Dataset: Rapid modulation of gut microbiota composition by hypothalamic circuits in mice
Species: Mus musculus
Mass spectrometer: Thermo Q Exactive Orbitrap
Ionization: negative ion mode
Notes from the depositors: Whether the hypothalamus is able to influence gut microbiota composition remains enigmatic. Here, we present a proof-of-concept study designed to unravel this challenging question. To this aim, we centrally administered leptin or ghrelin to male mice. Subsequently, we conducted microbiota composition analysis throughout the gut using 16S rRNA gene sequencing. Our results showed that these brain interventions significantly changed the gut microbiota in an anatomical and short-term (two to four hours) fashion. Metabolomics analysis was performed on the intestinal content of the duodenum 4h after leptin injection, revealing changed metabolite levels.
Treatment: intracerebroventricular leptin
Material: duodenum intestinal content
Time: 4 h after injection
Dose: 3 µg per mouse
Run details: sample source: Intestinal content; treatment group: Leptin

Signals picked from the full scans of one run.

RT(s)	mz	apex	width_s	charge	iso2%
1170	144.0466	4.7e4	145	-	-
1170	304.2363	4.4e4	161	-	-
1170	142.9975	3.4e4	58	-	-
1170	192.0345	3.1e4	32	-	-
1170	73.0297	2.8e4	42	-	-
1173	257.8195	1.2e5	64	-	-
1173	164.9582	6.9e4	51	-	-
1173	275.9061	6.8e4	112	-	-
1173	259.8161	4.6e4	77	-	-
1173	192.0676	3.8e4	48	-	-
1173	182.8977	3.1e4	55	-	-
1179	68.9959	3.0e5	16	-	-
1179	91.0118	1.3e5	32	-	-
1179	182.9811	7.6e4	55	-	-
1179	228.9830	6.0e4	32	-	-
1179	94.9726	5.7e4	32	-	-
1179	187.8734	4.3e4	51	-	-
1179	155.0000	3.6e4	16	-	-
1179	292.9866	3.2e4	48	-	-
1182	90.9813	4.2e5	126	-	-
1182	197.8087	9.1e4	22	-	-
1182	209.9498	6.6e4	48	-	-
1182	157.8846	4.5e4	67	-	-
1182	140.0367	4.4e4	103	-	-
1182	146.9246	4.3e4	305	-	-
1182	165.8378	3.2e4	19	-	-
1185	243.8994	1.7e5	80	-	-
1185	212.8855	1.7e5	84	-	-
1185	231.9440	1.3e5	67	-	-
1185	316.9215	5.2e4	61	-	-
1185	88.9887	4.6e4	26	-	-
1185	73.9708	4.1e4	122	-	-
1185	152.9972	4.0e4	29	-	-
1185	226.0656	3.9e4	174	-	-
1185	315.8335	3.7e4	42	-	-
1185	217.9924	3.6e4	35	-	-
1189	143.8663	1.1e5	71	-	-
1189	204.9252	6.9e4	87	-	-
1189	296.9816	5.9e4	26	-	-
1189	159.9664	5.8e4	125	-	-
